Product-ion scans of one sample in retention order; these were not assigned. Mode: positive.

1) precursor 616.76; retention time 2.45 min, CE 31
mz:185.11 ab:16 | mz:415.30 ab:11 | mz:445.50 ab:8 | mz:516.29 ab:6 | mz:543.37 ab:33 | mz:549.34 ab:100 | mz:555.26 ab:65 | mz:556.34 ab:7 | mz:559.04 ab:6 | mz:573.12 ab:8 | mz:574.49 ab:12 | mz:587.08 ab:17 | mz:593.04 ab:33 | mz:598.40 ab:9 | mz:599.27 ab:19 | mz:604.65 ab:50 | mz:605.81 ab:9 | mz:607.10 ab:21

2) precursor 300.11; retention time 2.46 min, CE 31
mz:283.14 ab:100

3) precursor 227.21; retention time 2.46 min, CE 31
mz:100.21 ab:6 | mz:114.13 ab:9 | mz:117.24 ab:2 | mz:209.16 ab:100 | mz:210.17 ab:2

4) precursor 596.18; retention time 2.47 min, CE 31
mz:341.31 ab:4 | mz:394.77 ab:5 | mz:403.66 ab:6 | mz:443.51 ab:4 | mz:452.42 ab:22 | mz:460.62 ab:100 | mz:479.18 ab:7 | mz:487.96 ab:60 | mz:488.84 ab:6 | mz:492.72 ab:6 | mz:493.53 ab:12 | mz:501.94 ab:90 | mz:502.98 ab:9 | mz:525.92 ab:21 | mz:527.05 ab:6 | mz:542.49 ab:4 | mz:583.20 ab:7 | mz:584.02 ab:4

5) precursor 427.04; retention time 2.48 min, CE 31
mz:129.13 ab:17 | mz:130.16 ab:17 | mz:147.17 ab:33 | mz:181.14 ab:7 | mz:202.17 ab:6 | mz:235.18 ab:16 | mz:242.29 ab:6 | mz:253.12 ab:100 | mz:254.19 ab:11 | mz:260.22 ab:33 | mz:284.84 ab:27 | mz:334.20 ab:10 | mz:352.18 ab:12 | mz:373.30 ab:9 | mz:384.90 ab:56 | mz:385.90 ab:7 | mz:417.78 ab:18 | mz:418.47 ab:19

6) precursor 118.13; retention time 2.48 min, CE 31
mz:72.25 ab:100

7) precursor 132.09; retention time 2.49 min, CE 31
mz:86.12 ab:100

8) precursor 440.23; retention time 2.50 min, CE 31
mz:135.09 ab:4 | mz:152.12 ab:33 | mz:176.14 ab:2 | mz:194.26 ab:3 | mz:223.12 ab:100 | mz:224.17 ab:10 | mz:267.21 ab:2

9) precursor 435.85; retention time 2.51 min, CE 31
mz:157.18 ab:5 | mz:175.19 ab:3 | mz:203.03 ab:14 | mz:317.22 ab:4 | mz:342.89 ab:19 | mz:351.96 ab:11 | mz:356.69 ab:10 | mz:357.37 ab:3 | mz:362.44 ab:3 | mz:365.94 ab:5 | mz:408.74 ab:3 | mz:409.55 ab:4 | mz:411.76 ab:3 | mz:418.19 ab:8 | mz:421.24 ab:14 | mz:421.92 ab:7 | mz:423.86 ab:100 | mz:428.31 ab:4

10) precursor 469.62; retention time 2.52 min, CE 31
mz:161.13 ab:5 | mz:189.08 ab:10 | mz:286.16 ab:3 | mz:304.08 ab:2 | mz:317.19 ab:3 | mz:398.24 ab:2 | mz:402.44 ab:8 | mz:407.11 ab:3 | mz:407.90 ab:3 | mz:416.24 ab:4 | mz:442.94 ab:7 | mz:446.29 ab:6 | mz:448.88 ab:100 | mz:451.65 ab:2 | mz:457.52 ab:33

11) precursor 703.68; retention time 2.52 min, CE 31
mz:317.19 ab:12 | mz:428.39 ab:14 | mz:446.28 ab:16 | mz:542.85 ab:13 | mz:552.03 ab:83 | mz:572.22 ab:13 | mz:575.33 ab:18 | mz:609.57 ab:34 | mz:628.83 ab:19 | mz:629.55 ab:15 | mz:638.08 ab:56 | mz:647.05 ab:30 | mz:672.28 ab:12 | mz:681.58 ab:24 | mz:685.62 ab:43 | mz:686.60 ab:14 | mz:688.35 ab:18 | mz:694.62 ab:100

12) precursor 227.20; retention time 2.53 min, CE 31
mz:100.13 ab:6 | mz:117.14 ab:2 | mz:209.15 ab:100 | mz:210.19 ab:4

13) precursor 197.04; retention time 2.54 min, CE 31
mz:151.14 ab:8 | mz:163.98 ab:5 | mz:169.15 ab:7 | mz:178.21 ab:9 | mz:179.08 ab:100

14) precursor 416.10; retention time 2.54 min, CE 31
mz:343.09 ab:5 | mz:399.02 ab:100

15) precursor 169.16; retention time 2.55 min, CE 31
mz:151.06 ab:100 | mz:152.12 ab:4

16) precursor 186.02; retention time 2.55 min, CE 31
mz:77.11 ab:4 | mz:95.14 ab:4 | mz:110.09 ab:31 | mz:111.23 ab:8 | mz:112.13 ab:5 | mz:126.22 ab:12 | mz:139.09 ab:12 | mz:140.13 ab:14 | mz:143.07 ab:8 | mz:144.19 ab:5 | mz:151.13 ab:5 | mz:154.00 ab:4 | mz:157.18 ab:10 | mz:158.11 ab:10 | mz:167.07 ab:37 | mz:168.19 ab:47 | mz:169.13 ab:100 | mz:170.07 ab:29

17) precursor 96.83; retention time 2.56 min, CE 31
mz:54.85 ab:35 | mz:69.21 ab:42 | mz:79.14 ab:100 | mz:82.04 ab:13

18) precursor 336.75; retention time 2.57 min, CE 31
mz:132.05 ab:5 | mz:188.04 ab:5 | mz:265.05 ab:5 | mz:277.28 ab:5 | mz:278.12 ab:23 | mz:291.09 ab:11 | mz:292.43 ab:4 | mz:293.12 ab:8 | mz:294.23 ab:11 | mz:295.17 ab:100 | mz:304.19 ab:5 | mz:308.19 ab:9 | mz:309.11 ab:12 | mz:310.12 ab:17 | mz:318.20 ab:5 | mz:319.16 ab:17 | mz:320.19 ab:7 | mz:327.91 ab:5

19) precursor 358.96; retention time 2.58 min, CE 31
mz:190.09 ab:92 | mz:191.08 ab:100 | mz:192.08 ab:2 | mz:194.14 ab:2 | mz:328.15 ab:5 | mz:329.13 ab:16 | mz:330.16 ab:8 | mz:340.06 ab:5 | mz:341.16 ab:30 | mz:342.16 ab:20 | mz:359.15 ab:5

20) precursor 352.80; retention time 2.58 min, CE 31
mz:122.17 ab:18 | mz:123.07 ab:22 | mz:162.22 ab:18 | mz:201.97 ab:44 | mz:213.14 ab:18 | mz:214.08 ab:51 | mz:215.14 ab:24 | mz:216.03 ab:28 | mz:220.22 ab:24 | mz:233.93 ab:19 | mz:293.56 ab:18 | mz:294.25 ab:33 | mz:308.17 ab:18 | mz:309.23 ab:19 | mz:311.26 ab:100 | mz:325.16 ab:25 | mz:334.15 ab:38 | mz:335.22 ab:85

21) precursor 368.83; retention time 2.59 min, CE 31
mz:110.19 ab:7 | mz:166.82 ab:2 | mz:183.98 ab:8 | mz:185.11 ab:100 | mz:311.17 ab:2 | mz:323.34 ab:5 | mz:324.28 ab:5 | mz:325.17 ab:3 | mz:331.40 ab:3 | mz:333.28 ab:2 | mz:336.74 ab:2 | mz:338.16 ab:6 | mz:339.23 ab:4 | mz:341.20 ab:16 | mz:349.94 ab:5 | mz:351.10 ab:3 | mz:368.61 ab:6

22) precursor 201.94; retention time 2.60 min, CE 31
mz:111.08 ab:8 | mz:127.19 ab:3 | mz:128.96 ab:11 | mz:141.15 ab:4 | mz:142.17 ab:11 | mz:143.13 ab:14 | mz:147.06 ab:2 | mz:155.35 ab:3 | mz:156.11 ab:4 | mz:156.99 ab:6 | mz:159.12 ab:100 | mz:160.17 ab:11 | mz:168.85 ab:3 | mz:173.10 ab:5 | mz:174.24 ab:4 | mz:183.13 ab:16 | mz:184.05 ab:24 | mz:185.11 ab:7

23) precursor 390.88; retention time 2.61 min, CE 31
mz:149.08 ab:3 | mz:207.06 ab:100 | mz:303.23 ab:13 | mz:304.18 ab:2 | mz:321.00 ab:2 | mz:347.16 ab:6 | mz:348.19 ab:14 | mz:372.17 ab:2 | mz:373.22 ab:2

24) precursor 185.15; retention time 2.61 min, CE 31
mz:109.11 ab:6 | mz:110.09 ab:100 | mz:157.09 ab:2 | mz:166.21 ab:3 | mz:167.09 ab:30

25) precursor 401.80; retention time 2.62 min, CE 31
mz:236.28 ab:10 | mz:268.25 ab:17 | mz:316.20 ab:16 | mz:343.31 ab:9 | mz:356.41 ab:10 | mz:357.37 ab:55 | mz:358.06 ab:16 | mz:360.17 ab:72 | mz:373.27 ab:18 | mz:374.12 ab:12 | mz:378.22 ab:17 | mz:379.91 ab:10 | mz:381.16 ab:12 | mz:383.27 ab:24 | mz:384.18 ab:54 | mz:385.13 ab:100 | mz:387.09 ab:22 | mz:393.96 ab:12

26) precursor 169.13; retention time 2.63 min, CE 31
mz:150.11 ab:19 | mz:151.08 ab:100

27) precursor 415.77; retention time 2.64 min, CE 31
mz:222.21 ab:9 | mz:329.26 ab:8 | mz:338.18 ab:8 | mz:355.04 ab:14 | mz:356.05 ab:100 | mz:383.11 ab:7 | mz:385.07 ab:35 | mz:387.38 ab:7 | mz:393.17 ab:9 | mz:396.46 ab:9 | mz:397.16 ab:31 | mz:398.04 ab:64 | mz:399.02 ab:36 | mz:402.88 ab:10 | mz:403.49 ab:18 | mz:406.16 ab:18 | mz:406.96 ab:7 | mz:407.82 ab:13

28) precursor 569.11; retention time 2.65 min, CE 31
mz:223.11 ab:100 | mz:224.25 ab:11 | mz:396.31 ab:2 | mz:410.22 ab:2 | mz:447.27 ab:7 | mz:510.84 ab:18 | mz:511.59 ab:5 | mz:516.87 ab:5 | mz:517.47 ab:3 | mz:535.94 ab:8 | mz:546.32 ab:6 | mz:548.45 ab:4 | mz:557.02 ab:12

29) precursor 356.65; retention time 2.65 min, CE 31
mz:129.12 ab:13 | mz:147.20 ab:17 | mz:234.13 ab:17 | mz:242.32 ab:25 | mz:260.26 ab:39 | mz:261.13 ab:10 | mz:269.84 ab:50 | mz:283.69 ab:26 | mz:292.29 ab:48 | mz:300.79 ab:19 | mz:316.34 ab:16 | mz:325.33 ab:100 | mz:333.82 ab:24 | mz:338.91 ab:30 | mz:339.95 ab:16 | mz:344.76 ab:12 | mz:347.66 ab:94 | mz:348.30 ab:21

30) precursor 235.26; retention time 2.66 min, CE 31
mz:86.10 ab:100 | mz:87.12 ab:4

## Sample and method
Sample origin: Rattus norvegicus
Mass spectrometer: Thermo Q Exactive Orbitrap
Method: positive mode, reversed phase C18-PFP
Material: brain tissue
Sample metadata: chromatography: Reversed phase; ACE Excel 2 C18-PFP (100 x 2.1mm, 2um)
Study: Cocaine administration and withdrawal
Repository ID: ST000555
